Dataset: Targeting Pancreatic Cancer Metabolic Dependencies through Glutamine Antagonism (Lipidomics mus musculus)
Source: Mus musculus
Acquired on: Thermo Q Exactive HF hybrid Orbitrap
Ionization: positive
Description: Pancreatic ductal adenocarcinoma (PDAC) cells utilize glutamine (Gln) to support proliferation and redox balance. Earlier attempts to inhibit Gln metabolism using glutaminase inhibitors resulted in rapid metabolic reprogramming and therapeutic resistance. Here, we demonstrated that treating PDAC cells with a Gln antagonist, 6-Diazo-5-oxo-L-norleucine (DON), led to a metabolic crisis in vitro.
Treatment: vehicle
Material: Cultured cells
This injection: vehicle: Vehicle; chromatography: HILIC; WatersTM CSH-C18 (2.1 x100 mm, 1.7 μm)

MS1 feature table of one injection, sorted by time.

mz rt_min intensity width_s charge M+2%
738.7336 17.40 1.5e4 5 - -
797.6634 17.42 1.2e5 7 1 18
823.6790 17.42 1.2e5 9 1 -
862.7862 17.42 8.2e4 7 1 -
1065.3025 17.42 8.0e4 5 - -
771.6477 17.42 7.7e4 5 1 -
781.7034 17.42 7.0e4 8 1 -
876.8022 17.42 6.7e4 7 1 21
902.8178 17.42 5.3e4 10 1 25
1063.8035 17.42 5.3e4 5 2 -
836.7704 17.42 5.1e4 5 1 -
850.7864 17.42 3.6e4 7 - -
784.6176 17.42 2.9e4 71 - -
874.7865 17.42 2.0e4 7 - -
521.4564 17.42 2.0e4 7 - -
547.4726 17.42 1.7e4 6 - -
1764.4735 17.42 1.5e4 5 1 -
888.8018 17.44 7.4e4 10 1 -
830.7236 17.44 2.1e4 14 - -
900.8024 17.44 2.1e4 8 1 -
856.7393 17.46 1.8e4 10 - -
369.3517 17.46 1.7e4 12 - -
800.7141 17.48 1.7e4 9 - -
885.7663 17.50 1.9e5 16 1 -
849.6949 17.50 4.4e4 14 - -
882.7551 17.50 1.7e4 11 - -
935.7816 17.53 2.2e5 7 1 -
961.7974 17.53 2.2e5 7 1 -
1421.4524 17.53 9.9e4 4 - -
1101.3124 17.53 9.5e4 5 2 -
925.7259 17.53 5.0e4 7 1 -
899.7103 17.53 4.8e4 7 1 -
914.8176 17.53 2.4e4 14 1 -
854.7811 17.53 2.3e4 5 - -
895.8069 17.53 2.2e4 5 - -
880.7970 17.53 2.2e4 8 1 -
928.8334 17.53 1.9e4 23 - -
491.3410 17.53 1.5e4 81 - -
783.6149 17.55 5.2e4 66 - -
1798.4662 17.55 2.4e4 8 1 79
597.9372 17.55 1.9e4 32 - -
921.8217 17.55 1.5e4 7 - -
754.6927 17.57 3.2e4 9 1 -
752.7498 17.57 2.4e4 7 - -
724.6824 17.57 2.0e4 9 - -
708.7235 17.57 1.9e4 5 - -
765.7089 17.57 1.6e4 5 - -
405.2999 17.57 1.5e4 107 - -
806.7239 17.59 1.8e5 9 1 -
780.7082 17.59 9.8e4 8 - -
946.7866 17.59 5.4e4 8 1 -
987.8133 17.59 3.9e4 8 1 -
811.6792 17.59 2.4e4 8 - -
751.7012 17.59 1.7e4 9 - -
832.7396 17.62 1.4e5 11 - -
837.6949 17.62 1.7e4 9 1 -
875.7715 17.62 1.6e4 7 - -
778.6595 17.64 1.1e5 65 - -
1138.8219 17.64 7.6e4 5 2 -
822.7911 17.64 1.5e4 5 - -
700.6276 17.66 2.9e4 5 - -
741.6542 17.66 2.5e4 5 - -
791.7244 17.66 2.1e4 9 1 -
1872.4840 17.66 1.6e4 6 1 88
937.7971 17.68 2.0e5 8 1 -
911.7818 17.68 2.0e5 11 1 -
852.7440 17.68 1.0e5 7 1 -
893.7708 17.68 6.4e4 7 1 -
858.7547 17.68 6.3e4 15 - -
875.7100 17.68 5.0e4 11 1 -
878.7595 17.68 4.8e4 10 1 -
901.7260 17.68 4.6e4 8 1 -
826.7287 17.68 4.1e4 6 1 -
867.7553 17.68 3.2e4 4 - -
919.7866 17.68 3.1e4 10 1 -
750.6975 17.68 3.0e4 14 - -
908.7702 17.68 2.7e4 7 - -
776.7129 17.68 2.6e4 15 - -
966.8483 17.68 2.4e4 7 1 -
940.8334 17.68 2.0e4 11 - -
954.8489 17.68 2.0e4 11 1 -
817.7399 17.68 1.7e4 15 - -
1495.4703 17.70 1.2e5 6 1 93
975.8141 17.70 1.7e4 6 - -
362.8994 17.73 1.7e4 51 - -
809.7342 17.75 2.0e5 6 1 -
864.8010 17.75 2.0e5 6 1 20
799.6786 17.75 1.9e5 6 1 -
878.8169 17.75 1.6e5 6 1 -
549.4880 17.75 5.8e4 6 - -
876.8016 17.75 5.2e4 7 1 -
902.8171 17.75 5.0e4 7 - -
575.5032 17.75 4.5e4 6 - -
521.4563 17.75 3.9e4 4 - -
838.7854 17.75 3.7e4 6 - -
841.6683 17.75 3.4e4 6 - -
852.8015 17.75 2.6e4 8 - -
366.2638 17.75 1.9e4 58 - -
491.4139 17.75 1.5e4 31 - -
764.7127 17.75 1.5e4 8 - -
395.8361 17.75 1.4e4 19 - -
930.8482 17.78 2.1e5 9 1 29
884.7702 17.78 4.7e4 11 - -
867.6835 17.78 3.2e4 7 - -
936.6874 17.78 2.3e4 6 - -
418.3102 17.78 2.0e4 118 - -
576.9754 17.78 1.9e4 116 - -
929.8362 17.78 1.6e4 22 - -
355.2638 17.78 1.4e4 69 - -
942.8480 17.80 7.4e4 10 1 -
877.7252 17.83 1.0e5 10 1 -
828.7441 17.83 7.7e4 8 1 -
956.8638 17.83 6.0e4 10 1 -
869.7708 17.83 5.9e4 7 1 -
910.7858 17.83 3.2e4 10 - -
420.8581 17.83 1.7e4 55 - -
815.5858 17.83 1.5e4 95 - -
1569.4886 17.85 1.6e5 4 1 -
909.8242 17.85 1.2e5 7 - -
882.8116 17.85 6.9e4 5 1 -
908.8273 17.85 6.7e4 8 - -
953.7563 17.85 6.5e4 5 - -
927.7407 17.85 5.5e4 8 1 -
924.8384 17.85 4.3e4 7 - -
802.7286 17.85 4.1e4 13 1 -
923.8373 17.85 3.9e4 5 - -
843.7549 17.85 3.6e4 8 - -
949.8518 17.85 3.3e4 7 - -
936.8006 17.85 1.8e4 13 - -
934.8427 17.85 1.7e4 7 - -
537.5354 17.85 1.4e4 124 - -
602.5181 17.85 1.4e4 36 - -
963.8118 17.87 2.2e5 7 1 -
515.4242 17.87 3.1e4 104 1 -
974.8164 17.87 2.8e4 11 1 -
501.4084 17.87 2.5e4 105 - -
969.8665 17.87 1.9e4 14 - -
904.7754 17.89 2.6e4 15 - -
945.8017 17.89 1.6e4 13 - -
819.7553 17.91 1.7e5 9 1 15
752.7132 17.91 1.5e5 7 1 -
902.7997 17.91 1.3e5 8 1 -
782.7235 17.91 1.1e5 9 1 15
793.7397 17.91 9.7e4 7 1 -
865.7261 17.91 5.7e4 6 1 -
839.7101 17.91 5.4e4 7 1 -
848.8060 17.91 4.4e4 6 1 -
813.6946 17.91 3.1e4 7 - -
822.7904 17.91 2.9e4 5 - -
784.6871 17.91 1.6e4 5 - -
761.7012 17.91 1.6e4 5 - -
507.4773 17.93 4.0e4 8 - -
930.7911 17.93 3.1e4 5 - -
862.8223 17.93 2.8e4 23 1 -
533.4929 17.93 2.7e4 9 - -
804.7442 17.96 1.5e5 17 1 -
845.7706 17.96 9.2e4 15 1 -
968.8639 17.96 2.6e4 13 - -
809.6997 17.96 2.0e4 14 - -
874.8212 17.96 1.9e4 6 - -
965.8280 17.98 2.1e5 7 1 -
939.8125 17.98 1.9e5 14 1 -
950.8171 17.98 1.9e5 6 1 27
886.7860 17.98 1.1e5 9 - -
991.8438 17.98 9.2e4 8 1 -
903.7412 17.98 5.5e4 14 - -
955.7701 17.98 2.9e4 10 - -
868.7753 17.98 2.7e4 7 - -
982.8798 17.98 2.6e4 16 1 -
888.8380 17.98 1.9e4 16 - -
906.7908 18.00 2.1e5 9 1 -
1643.5076 18.00 1.3e5 5 1 108
947.8173 18.00 1.2e5 8 1 -
885.7303 18.00 6.7e4 6 - -
929.7568 18.00 5.8e4 7 1 -
1660.5253 18.00 3.0e4 5 - -
994.8798 18.00 2.6e4 5 - -
529.4398 18.00 2.3e4 96 - -
1008.8955 18.00 2.1e4 5 - -
842.7599 18.00 1.9e4 8 - -
891.7424 18.00 1.4e4 5 - -
714.6185 18.02 2.3e5 5 1 -
854.7595 18.02 1.8e5 5 1 -
895.7859 18.02 1.1e5 5 1 -
950.8534 18.02 4.0e4 8 - -
551.9127 18.02 3.1e4 303 - -
958.8215 18.02 2.5e4 10 - -
766.5811 18.04 4.4e4 118 - -
973.8326 18.04 3.8e4 14 - -
389.3734 18.04 3.0e4 114 - -
474.2680 18.04 2.7e4 259 - -
564.4292 18.04 2.7e4 77 - -
535.4552 18.04 2.0e4 41 - -
808.6522 18.04 2.0e4 46 - -
407.2105 18.04 2.0e4 218 - -
356.1521 18.04 1.8e4 17 - -
526.4315 18.04 1.5e4 74 - -
570.5471 18.06 2.2e5 6 - -
523.4719 18.06 1.4e5 6 - -
384.2226 18.06 1.0e5 297 1 -
